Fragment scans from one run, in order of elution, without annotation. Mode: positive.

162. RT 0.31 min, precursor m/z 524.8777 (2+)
m/z & I \\
58.5457 & 2 \\
65.3342 & 2 \\
80.9485 & 100 \\
101.7287 & 2 \\
104.9927 & 83 \\
109.6621 & 2 \\
126.5952 & 3 \\
128.9536 & 42 \\
138.2713 & 2 \\
157.4654 & 3 \\
162.9517 & 14 \\
186.9953 & 36 \\
202.0057 & 3 \\
220.9100 & 18 \\
221.0936 & 3 \\
234.9805 & 3 \\
244.9540 & 73 \\
268.9980 & 9 \\
341.3241 & 3 \\
346.4835 & 3 \\

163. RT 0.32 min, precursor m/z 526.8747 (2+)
m/z & I \\
58.0397 & 2 \\
59.6318 & 2 \\
62.7444 & 2 \\
71.6729 & 2 \\
80.9485 & 76 \\
82.9456 & 33 \\
104.9927 & 100 \\
121.0560 & 3 \\
128.0005 & 3 \\
128.9536 & 63 \\
162.9508 & 7 \\
183.7500 & 3 \\
186.9954 & 47 \\
220.9097 & 8 \\
222.9066 & 8 \\
244.9536 & 51 \\
246.9511 & 27 \\
268.3714 & 3 \\
268.9973 & 9 \\
320.4243 & 3 \\
337.7131 & 3 \\

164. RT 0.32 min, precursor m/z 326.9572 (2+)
m/z & I \\
63.6878 & 1 \\
63.7789 & 1 \\
80.9485 & 94 \\
91.0636 & 2 \\
97.9005 & 2 \\
100.4059 & 2 \\
104.9927 & 100 \\
126.4183 & 2 \\
128.9536 & 53 \\
131.7096 & 2 \\
158.8196 & 2 \\
162.9506 & 10 \\
163.0341 & 34 \\
186.9956 & 14 \\
208.2044 & 2 \\
208.2678 & 2 \\
225.1084 & 2 \\
244.9533 & 7 \\
277.5689 & 2 \\
294.1777 & 2 \\

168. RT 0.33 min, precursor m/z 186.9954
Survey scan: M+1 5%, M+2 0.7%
m/z & I \\
104.9927 & 100 \\

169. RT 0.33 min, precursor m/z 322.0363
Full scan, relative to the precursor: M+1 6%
m/z & I \\
80.9485 & 3 \\
104.9927 & 4 \\
108.0251 & 1 \\
158.0300 & 100 \\
169.1759 & 1 \\
176.0401 & 1 \\
193.9172 & 1 \\
240.0326 & 4 \\
299.0623 & 3 \\

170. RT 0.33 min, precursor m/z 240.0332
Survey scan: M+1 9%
m/z & I \\
80.9485 & 6 \\
82.9456 & 3 \\
158.0301 & 100 \\

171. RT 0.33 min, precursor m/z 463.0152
m/z & I \\
62.9825 & 12 \\
75.0714 & 3 \\
91.0580 & 12 \\
98.9197 & 7 \\
104.9930 & 5 \\
117.0468 & 3 \\
128.9536 & 15 \\
135.0029 & 100 \\
147.0675 & 3 \\
167.0546 & 5 \\
186.9946 & 5 \\
215.9092 & 4 \\
223.0635 & 9 \\
225.0426 & 4 \\
299.0623 & 12 \\

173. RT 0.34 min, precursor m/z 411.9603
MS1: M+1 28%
m/z & I \\
59.9764 & 9 \\
82.9455 & 24 \\
104.9929 & 100 \\
105.9958 & 27 \\
128.9536 & 16 \\
139.0812 & 12 \\
187.9994 & 20 \\
197.8179 & 13 \\
304.8966 & 16 \\
376.0319 & 12 \\

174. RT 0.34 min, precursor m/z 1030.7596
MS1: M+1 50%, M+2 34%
m/z & I \\
97.0845 & 39 \\
104.9929 & 58 \\
107.9774 & 38 \\
128.9535 & 100 \\
152.8586 & 39 \\
179.9513 & 38 \\
222.9709 & 38 \\
244.9523 & 48 \\
268.9983 & 52 \\
276.8119 & 39 \\
479.3395 & 51 \\
821.5293 & 46 \\

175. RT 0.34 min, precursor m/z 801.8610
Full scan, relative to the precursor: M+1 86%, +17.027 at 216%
m/z & I \\
55.8953 & 33 \\
65.9084 & 34 \\
104.9925 & 100 \\
128.9535 & 57 \\
159.0340 & 44 \\
186.9949 & 46 \\
187.8897 & 49 \\
244.9544 & 48 \\
775.8033 & 48 \\

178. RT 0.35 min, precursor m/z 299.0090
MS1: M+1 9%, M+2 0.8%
m/z & I \\
62.9825 & 2 \\
104.9929 & 3 \\
135.0029 & 100 \\

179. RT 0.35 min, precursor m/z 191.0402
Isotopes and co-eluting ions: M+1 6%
m/z & I \\
60.9111 & 1 \\
62.9826 & 2 \\
64.0227 & 1 \\
86.0966 & 1 \\
167.0554 & 3 \\
173.0297 & 13 \\
191.0402 & 100 \\

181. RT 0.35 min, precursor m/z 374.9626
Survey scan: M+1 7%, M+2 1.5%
m/z & I \\
80.9485 & 2 \\
82.9455 & 1 \\
128.9536 & 100 \\

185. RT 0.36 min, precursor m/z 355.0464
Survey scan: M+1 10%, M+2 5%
m/z & I \\
62.9030 & 2 \\
62.9825 & 6 \\
63.9276 & 2 \\
73.0476 & 4 \\
91.0579 & 11 \\
96.9225 & 3 \\
97.1315 & 2 \\
128.9536 & 7 \\
191.0402 & 100 \\
191.0762 & 20 \\
197.0013 & 3 \\
213.0230 & 3 \\
231.0323 & 5 \\
279.8680 & 2 \\
285.0078 & 4 \\
315.0278 & 2 \\
329.7279 & 2 \\

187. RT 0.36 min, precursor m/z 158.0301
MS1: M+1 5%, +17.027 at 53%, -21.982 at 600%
m/z & I \\
51.1055 & 20 \\
55.3316 & 21 \\
59.8473 & 24 \\
62.7528 & 27 \\
129.3823 & 29 \\
139.2585 & 28 \\
139.8924 & 30 \\
158.0302 & 100 \\

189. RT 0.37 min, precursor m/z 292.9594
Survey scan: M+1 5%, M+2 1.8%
m/z & I \\
128.9536 & 100 \\

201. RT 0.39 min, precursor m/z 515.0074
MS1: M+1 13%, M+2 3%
m/z & I \\
104.9927 & 84 \\
128.9536 & 27 \\
186.9953 & 100 \\
268.9983 & 41 \\
292.9600 & 2 \\
436.9449 & 1 \\

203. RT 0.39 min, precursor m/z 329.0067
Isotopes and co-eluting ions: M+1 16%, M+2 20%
m/z & I \\
62.9826 & 2 \\
78.9564 & 7 \\
82.9456 & 9 \\
104.9927 & 100 \\
128.9536 & 31 \\
186.9955 & 6 \\
247.0042 & 11 \\

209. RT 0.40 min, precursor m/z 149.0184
m/z & I \\
62.9826 & 100 \\
63.9506 & 7 \\
121.0288 & 10 \\

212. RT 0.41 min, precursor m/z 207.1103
m/z & I \\
50.9804 & 12 \\
62.8970 & 13 \\
71.0526 & 15 \\
104.9929 & 19 \\
207.1119 & 100 \\

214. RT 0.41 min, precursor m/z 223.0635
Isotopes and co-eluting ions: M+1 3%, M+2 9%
m/z & I \\
80.9485 & 42 \\
82.9456 & 30 \\
91.0580 & 6 \\
104.9927 & 10 \\
207.0323 & 16 \\
209.0122 & 5 \\
223.0636 & 100 \\

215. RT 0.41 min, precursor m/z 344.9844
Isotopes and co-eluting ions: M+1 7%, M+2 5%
m/z & I \\
62.9825 & 19 \\
83.1081 & 4 \\
91.0833 & 4 \\
98.9195 & 5 \\
104.9928 & 100 \\
128.9539 & 16 \\
198.8818 & 4 \\
262.9804 & 24 \\

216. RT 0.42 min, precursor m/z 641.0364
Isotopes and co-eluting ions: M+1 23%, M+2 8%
m/z & I \\
55.9640 & 13 \\
62.9825 & 50 \\
62.9978 & 13 \\
124.9668 & 15 \\
128.9536 & 38 \\
144.9847 & 22 \\
186.9963 & 50 \\
209.9601 & 18 \\
224.8586 & 18 \\
226.9883 & 100 \\
268.9972 & 44 \\
575.5529 & 18 \\
620.9957 & 19 \\

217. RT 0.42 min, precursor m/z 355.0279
m/z & I \\
73.0477 & 13 \\
73.9910 & 12 \\
74.8835 & 14 \\
91.0580 & 100 \\
128.9535 & 36 \\
191.0401 & 88 \\
191.0766 & 89 \\
193.8354 & 14 \\
243.2598 & 14 \\
249.2137 & 13 \\
285.0095 & 43 \\

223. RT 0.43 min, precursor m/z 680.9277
m/z & I \\
55.9187 & 25 \\
100.8626 & 28 \\
106.8574 & 28 \\
113.0551 & 29 \\
128.9535 & 100 \\
138.0325 & 30 \\
138.0726 & 32 \\
210.0458 & 32 \\
268.9971 & 32 \\
292.9598 & 54 \\
549.4738 & 38 \\

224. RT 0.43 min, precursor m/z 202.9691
m/z & I \\
62.9826 & 100 \\
119.0191 & 35 \\
120.9666 & 15 \\
137.0295 & 27 \\
137.9500 & 3 \\
161.0656 & 5 \\
179.0764 & 8 \\

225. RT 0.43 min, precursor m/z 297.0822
m/z & I \\
59.0149 & 19 \\
69.0268 & 19 \\
73.0478 & 21 \\
91.0577 & 28 \\
100.9041 & 20 \\
163.0866 & 22 \\
233.8134 & 24 \\
266.9990 & 30 \\
281.0510 & 46 \\
283.0305 & 100 \\

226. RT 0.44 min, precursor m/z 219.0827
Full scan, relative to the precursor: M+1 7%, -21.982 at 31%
m/z & I \\
62.9826 & 15 \\
70.9779 & 7 \\
78.9562 & 11 \\
96.9906 & 8 \\
103.9541 & 8 \\
134.9960 & 10 \\
159.0503 & 49 \\
177.0607 & 43 \\
192.1123 & 8 \\
213.7753 & 7 \\
219.0835 & 100 \\

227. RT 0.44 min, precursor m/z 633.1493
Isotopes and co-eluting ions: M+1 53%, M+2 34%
m/z & I \\
125.1671 & 39 \\
291.2142 & 39 \\
349.0606 & 44 \\
355.2473 & 36 \\
411.2280 & 41 \\
633.1447 & 100 \\

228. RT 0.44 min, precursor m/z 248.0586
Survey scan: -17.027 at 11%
m/z & I \\
82.9456 & 22 \\
104.9927 & 100 \\
105.9964 & 14 \\
210.1445 & 10 \\
225.0430 & 73 \\

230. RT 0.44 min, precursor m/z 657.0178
m/z & I \\
104.9929 & 100 \\
107.9893 & 44 \\
116.0537 & 37 \\
128.9536 & 57 \\
186.9960 & 62 \\
247.0047 & 68 \\
269.0002 & 52 \\
288.2918 & 36 \\
329.0086 & 69 \\
437.6756 & 38 \\

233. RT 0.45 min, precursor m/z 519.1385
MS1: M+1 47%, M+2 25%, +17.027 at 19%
m/z & I \\
53.9472 & 50 \\
77.1457 & 41 \\
85.3906 & 52 \\
85.8214 & 43 \\
111.5968 & 46 \\
218.6842 & 51 \\
299.0615 & 100 \\
404.5318 & 49 \\

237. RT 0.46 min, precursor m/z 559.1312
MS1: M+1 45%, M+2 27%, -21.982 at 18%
m/z & I \\
62.9825 & 31 \\
104.9929 & 39 \\
109.9449 & 11 \\
144.9848 & 23 \\
186.9953 & 26 \\
226.9682 & 15 \\
226.9865 & 61 \\
559.1334 & 100 \\

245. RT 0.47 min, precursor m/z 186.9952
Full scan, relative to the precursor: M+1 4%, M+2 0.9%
m/z & I \\
104.9927 & 100 \\

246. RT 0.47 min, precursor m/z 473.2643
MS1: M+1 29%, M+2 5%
m/z & I \\
59.0613 & 100 \\

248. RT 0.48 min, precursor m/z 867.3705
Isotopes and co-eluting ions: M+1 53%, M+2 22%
m/z & I \\
67.1216 & 7 \\
72.6084 & 6 \\
77.3674 & 5 \\
80.2410 & 5 \\
109.1434 & 6 \\
111.5656 & 6 \\
128.9537 & 14 \\
372.5897 & 8 \\
453.1667 & 100 \\

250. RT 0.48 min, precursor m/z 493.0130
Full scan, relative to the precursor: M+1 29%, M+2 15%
m/z & I \\
71.9384 & 5 \\
82.9456 & 12 \\
83.1121 & 6 \\
104.9928 & 100 \\
128.9539 & 9 \\
136.0198 & 6 \\
186.9959 & 20 \\
247.0036 & 62 \\
361.7167 & 7 \\
422.4539 & 6 \\

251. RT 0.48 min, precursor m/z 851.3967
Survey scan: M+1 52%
m/z & I \\
437.1930 & 100 \\
521.3904 & 7 \\
563.1210 & 6 \\
586.8967 & 7 \\
691.1777 & 7 \\
729.2863 & 7 \\

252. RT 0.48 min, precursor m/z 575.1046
m/z & I \\
55.9142 & 17 \\
104.9927 & 100 \\
117.1201 & 16 \\
122.0576 & 17 \\
128.9537 & 19 \\
186.9946 & 44 \\
202.0591 & 19 \\
247.0041 & 88 \\
329.0058 & 44 \\
335.0691 & 19 \\

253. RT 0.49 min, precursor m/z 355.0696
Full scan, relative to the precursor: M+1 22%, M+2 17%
m/z & I \\
59.0457 & 11 \\
73.0474 & 15 \\
91.0580 & 100 \\
128.9535 & 15 \\
191.0408 & 24 \\
191.0756 & 12 \\
238.7365 & 12 \\
285.0103 & 50 \\
335.0562 & 14 \\

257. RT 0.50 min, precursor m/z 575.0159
m/z & I \\
76.0819 & 17 \\
94.0121 & 18 \\
104.9927 & 77 \\
122.8726 & 16 \\
186.9958 & 46 \\
247.0040 & 100 \\
329.0068 & 43 \\
439.0927 & 21 \\
505.1225 & 20 \\
520.7482 & 23 \\

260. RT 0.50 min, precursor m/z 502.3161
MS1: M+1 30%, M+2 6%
m/z & I \\
62.7077 & 15 \\
64.2280 & 16 \\
67.4695 & 17 \\
70.0912 & 17 \\
80.7711 & 14 \\
86.8250 & 16 \\
88.1127 & 100 \\
95.5071 & 18 \\
200.6897 & 17 \\
311.0656 & 17 \\

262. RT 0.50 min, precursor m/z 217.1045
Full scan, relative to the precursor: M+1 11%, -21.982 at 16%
m/z & I \\
56.7118 & 7 \\
57.3386 & 8 \\
62.8312 & 8 \\
70.3955 & 9 \\
85.9659 & 10 \\
113.9202 & 10 \\
217.1044 & 100 \\

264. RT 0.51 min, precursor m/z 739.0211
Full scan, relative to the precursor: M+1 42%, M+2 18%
m/z & I \\
52.9824 & 54 \\
55.0745 & 57 \\
104.9927 & 76 \\
179.9213 & 83 \\
247.0026 & 100 \\
612.4645 & 69 \\

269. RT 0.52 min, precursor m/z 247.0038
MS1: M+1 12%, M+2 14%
m/z & I \\
80.0654 & 2 \\
82.9456 & 21 \\
104.9927 & 100 \\
124.0870 & 3 \\

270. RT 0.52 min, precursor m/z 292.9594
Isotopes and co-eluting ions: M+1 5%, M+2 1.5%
m/z & I \\
57.5925 & 1 \\
66.5845 & 1 \\
70.8736 & 2 \\
79.0950 & 2 \\
92.1559 & 2 \\
123.7714 & 2 \\
128.9536 & 100 \\
165.4690 & 2 \\
176.4111 & 2 \\
206.9772 & 2 \\
277.5911 & 2 \\

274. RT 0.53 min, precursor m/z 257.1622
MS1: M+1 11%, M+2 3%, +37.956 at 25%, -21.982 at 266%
m/z & I \\
204.8132 & 44 \\
214.1625 & 46 \\
228.1497 & 47 \\
257.1613 & 100 \\

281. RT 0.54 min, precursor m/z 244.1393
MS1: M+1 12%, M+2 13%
m/z & I \\
101.0087 & 7 \\
119.0192 & 100 \\
124.0245 & 4 \\
134.0462 & 3 \\
137.0294 & 59 \\
142.0349 & 60 \\
160.0456 & 30 \\
161.0398 & 4 \\
161.0658 & 77 \\
179.0763 & 79 \\
184.0823 & 5 \\

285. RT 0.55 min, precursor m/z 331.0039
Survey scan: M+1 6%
m/z & I \\
102.9501 & 9 \\
104.9927 & 100 \\
198.8587 & 12 \\
228.8170 & 12 \\
291.2405 & 14 \\

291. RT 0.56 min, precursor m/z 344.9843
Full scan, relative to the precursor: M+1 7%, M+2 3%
m/z & I \\
59.0852 & 4 \\
104.9928 & 100 \\
111.9172 & 4 \\
115.9640 & 4 \\
204.0686 & 5 \\
261.0304 & 8 \\
262.9808 & 19 \\

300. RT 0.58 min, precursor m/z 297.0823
m/z & I \\
134.9511 & 18 \\
252.8700 & 17 \\
281.0517 & 34 \\
283.0295 & 100 \\

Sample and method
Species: Homo sapiens
Instrument: Thermo Scientific Q Exactive Orbitrap
Material: cerebrospinal fluid
Clinical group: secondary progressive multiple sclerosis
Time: run-in start (before transplantation)
Method: lipidomics positive mode
Treatment: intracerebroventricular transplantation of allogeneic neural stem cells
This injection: time group: START
Project: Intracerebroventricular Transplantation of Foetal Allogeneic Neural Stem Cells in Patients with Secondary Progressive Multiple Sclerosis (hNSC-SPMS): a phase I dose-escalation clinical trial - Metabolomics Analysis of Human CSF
